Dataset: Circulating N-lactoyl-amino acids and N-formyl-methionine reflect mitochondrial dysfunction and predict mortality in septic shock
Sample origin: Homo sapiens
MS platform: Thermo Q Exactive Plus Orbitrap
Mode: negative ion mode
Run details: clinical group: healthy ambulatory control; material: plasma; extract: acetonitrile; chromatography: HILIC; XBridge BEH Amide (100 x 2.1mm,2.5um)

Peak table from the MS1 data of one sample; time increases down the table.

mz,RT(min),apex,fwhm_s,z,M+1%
464.872,6.56,4.5e4,6,-,-
158.935,6.56,3.3e4,5,-,-
134.895,6.56,3.1e4,10,-,-
194.906,6.58,6.2e5,10,-,-
322.941,6.58,1.7e5,9,-,-
195.906,6.58,9.8e4,9,-,-
382.869,6.58,8.1e4,7,-,-
216.919,6.58,7.1e4,7,-,-
306.910,6.58,6.9e4,7,-,-
210.973,6.58,5.9e4,7,-,-
236.078,6.58,5.6e4,9,-,-
143.916,6.58,5.6e4,9,-,-
183.016,6.58,5.3e4,15,-,-
82.954,6.58,5.3e4,18,-,-
224.906,6.58,4.2e4,6,-,-
236.953,6.58,3.7e4,11,-,-
506.883,6.58,3.6e4,6,-,-
240.871,6.58,3.1e4,7,-,-
256.912,6.58,2.9e4,6,-,-
192.911,6.58,2.8e4,6,-,-
136.040,6.58,2.5e4,6,-,-
195.051,6.60,5.7e5,5,-,-
182.032,6.60,3.0e5,4,-,-
167.021,6.60,2.0e5,4,-,-
104.036,6.60,1.8e5,4,-,-
117.929,6.60,7.1e4,5,-,-
147.041,6.60,4.7e4,10,-,-
85.030,6.62,4.3e5,11,-,-
121.030,6.62,2.3e5,547,-,-
134.018,6.62,8.6e4,10,-,-
152.047,6.62,6.3e4,20,-,-
190.018,6.62,5.8e4,9,-,-
391.009,6.64,2.7e5,6,-,-
112.937,6.64,2.5e5,7,-,-
373.010,6.64,2.2e5,11,-,-
209.030,6.64,1.1e5,9,-,-
160.025,6.64,9.3e4,5,-,-
192.023,6.64,7.7e4,5,-,-
90.010,6.64,7.2e4,20,-,-
935.193,6.66,2.6e5,7,-,-
114.056,6.68,6.3e5,7,-,-
201.088,6.68,1.6e5,8,-,-
101.048,6.68,1.6e5,8,-,-
115.076,6.68,1.1e5,330,-,-
157.098,6.70,5.8e5,7,-,-
292.101,6.70,5.2e5,8,-,-
86.025,6.70,5.1e5,6,-,-
663.061,6.70,5.0e5,5,-,-
166.510,6.70,4.6e5,7,-,-
77.298,6.70,4.2e5,6,-,-
73.232,6.70,4.1e5,5,-,-
87.032,6.70,2.4e5,7,-,-
73.023,6.70,2.3e5,7,-,-
88.040,6.70,2.2e5,18,-,-
189.088,6.70,2.1e5,6,-,-
255.233,6.70,2.1e5,182,-,-
157.062,6.70,2.0e5,7,-,-
203.068,6.70,1.8e5,10,-,-
87.031,6.70,1.4e5,6,-,-
157.123,6.70,1.3e5,285,-,-
100.041,6.70,1.3e5,8,-,-
697.016,6.72,4.9e5,6,-,-
681.049,6.72,4.9e5,9,-,-
82.259,6.72,4.8e5,7,-,-
505.040,6.72,4.6e5,6,-,-
337.021,6.72,4.5e5,7,-,-
169.977,6.72,4.4e5,6,-,-
168.006,6.72,4.0e5,7,-,-
244.001,6.72,4.0e5,6,-,-
342.000,6.72,3.9e5,29,-,-
311.019,6.72,3.0e5,8,-,-
284.033,6.72,2.6e5,6,-,-
174.041,6.72,2.6e5,9,-,-
72.993,6.72,2.5e5,7,-,-
123.545,6.72,2.2e5,9,-,-
102.020,6.72,1.9e5,8,-,-
426.997,6.72,1.6e5,9,-,-
129.067,6.72,1.5e5,8,-,-
185.093,6.72,1.3e5,9,-,-
369.060,6.74,3.8e5,9,-,-
366.986,6.74,3.3e5,12,-,-
625.114,6.74,2.8e5,7,-,-
74.025,6.74,1.4e5,31,-,-
90.019,6.74,1.4e5,37,-,-
173.057,6.74,1.4e5,10,-,-
91.030,6.76,2.8e5,29,-,-
85.030,6.78,3.7e5,3,-,-
205.035,6.78,3.7e5,13,-,-
212.075,6.78,2.1e5,260,-,-
391.009,6.78,1.7e5,6,-,-
397.080,6.78,1.5e5,5,-,-
348.105,6.78,9.4e4,3,-,-
116.035,6.78,8.7e4,9,-,-
175.072,6.78,8.6e4,34,-,-
190.934,6.80,2.8e5,5,-,-
191.109,6.80,2.7e5,6,-,-
347.003,6.80,2.1e5,27,-,-
209.030,6.80,1.8e5,9,-,-
221.067,6.80,1.4e5,18,-,-
111.020,6.80,1.2e5,522,-,-
314.055,6.80,1.1e5,11,-,-
127.001,6.80,9.2e4,43,-,-
389.062,6.80,8.1e4,6,-,-
129.092,6.80,6.3e4,297,-,-
96.970,6.82,6.5e5,8,-,-
307.078,6.82,3.2e5,6,-,-
87.045,6.82,1.5e5,309,-,-
250.987,6.82,1.3e5,8,-,-
143.021,6.82,9.5e4,39,-,-
372.971,6.82,8.4e4,5,-,-
127.015,6.82,5.2e4,8,-,-
244.113,6.82,4.3e4,15,-,-
115.051,6.82,3.7e4,6,-,-
433.015,6.83,3.1e5,19,1,14
293.998,6.83,2.0e5,8,-,-
217.016,6.83,1.4e5,7,-,-
272.071,6.83,1.1e5,9,-,-
687.068,6.83,1.1e5,8,-,-
154.999,6.83,9.4e4,12,-,-
703.032,6.83,9.1e4,8,1,29
130.087,6.83,8.5e4,63,-,-
649.120,6.83,6.3e4,12,-,-
957.175,6.83,5.8e4,6,-,-
385.008,6.83,5.1e4,6,-,-
130.999,6.83,4.2e4,13,-,-
368.985,6.83,3.2e4,13,-,-
107.025,6.83,3.1e4,15,-,-
116.025,6.83,2.9e4,54,-,-
129.019,6.85,5.8e5,16,1,10
335.048,6.85,4.7e5,25,1,13
91.030,6.85,2.0e5,20,-,-
665.085,6.85,1.5e5,9,1,28
305.063,6.85,1.2e5,5,-,-
448.990,6.85,9.3e4,21,-,-
725.016,6.85,7.7e4,12,-,-
141.023,6.85,5.9e4,15,-,-
223.082,6.85,5.8e4,80,-,-
606.160,6.85,5.7e4,6,-,-
731.032,6.85,4.8e4,12,-,-
86.033,6.85,4.2e4,6,-,-
530.031,6.85,3.5e4,5,-,-
505.093,6.85,3.1e4,10,-,-
122.033,6.85,2.8e4,35,-,-
166.994,6.85,2.7e4,142,-,-
281.249,6.85,2.6e4,41,-,-
81.991,6.85,2.5e4,35,-,-
160.911,6.85,2.5e4,59,-,-
449.153,6.87,3.6e5,5,-,-
190.931,6.87,3.1e5,10,-,-
113.025,6.87,1.0e5,299,-,-
627.138,6.87,9.1e4,14,1,35
351.022,6.87,6.6e4,24,-,-
709.050,6.87,5.8e4,11,-,-
401.069,6.87,4.9e4,6,-,-
158.994,6.87,4.9e4,8,-,-
147.030,6.89,2.7e5,25,-,-
103.004,6.89,6.8e4,134,-,-
530.992,6.89,3.1e4,20,-,-
747.005,6.89,2.7e4,11,-,-
341.178,6.91,7.9e4,5,-,-
515.018,6.91,7.7e4,22,-,-
149.009,6.91,7.6e4,17,-,-
191.057,6.91,7.6e4,5,-,-
213.002,6.91,7.3e4,67,-,-
280.043,6.91,6.9e4,8,-,-
141.011,6.91,5.5e4,12,-,-
158.989,6.91,5.3e4,69,-,-
190.980,6.91,4.6e4,11,-,-
255.060,6.91,3.6e4,23,-,-
227.202,6.91,2.9e4,20,-,-
142.021,6.93,3.6e5,7,-,-
100.986,6.93,2.3e5,12,-,-
71.014,6.93,1.1e5,233,-,-
335.158,6.93,7.2e4,6,-,-
80.012,6.93,4.9e4,55,-,-
143.035,6.93,4.3e4,201,-,-
285.989,6.93,3.5e4,17,-,-
111.013,6.93,3.3e4,7,-,-
196.976,6.93,3.3e4,6,-,-
138.037,6.93,2.6e4,28,-,-
158.970,6.93,2.5e4,76,-,-
85.005,6.95,3.5e5,131,-,-
373.003,6.95,8.5e4,29,-,-
503.162,6.95,8.1e4,7,-,-
299.156,6.95,7.2e4,12,-,-
563.183,6.95,6.0e4,7,-,-
295.005,6.95,5.8e4,67,-,-
473.008,6.95,4.1e4,16,-,-
341.109,6.95,4.1e4,9,-,-
357.030,6.98,2.7e5,34,1,10
293.136,6.98,9.3e4,10,-,-
455.007,6.98,8.5e4,57,-,-
118.942,6.98,5.3e4,53,-,-
152.047,6.98,4.5e4,33,-,-
200.945,6.98,4.2e4,67,-,-
537.010,6.98,3.0e4,21,-,-
256.237,6.98,3.0e4,241,-,-
470.970,6.98,2.9e4,27,-,-
671.103,6.98,2.9e4,15,-,-
166.062,6.98,2.9e4,127,-,-
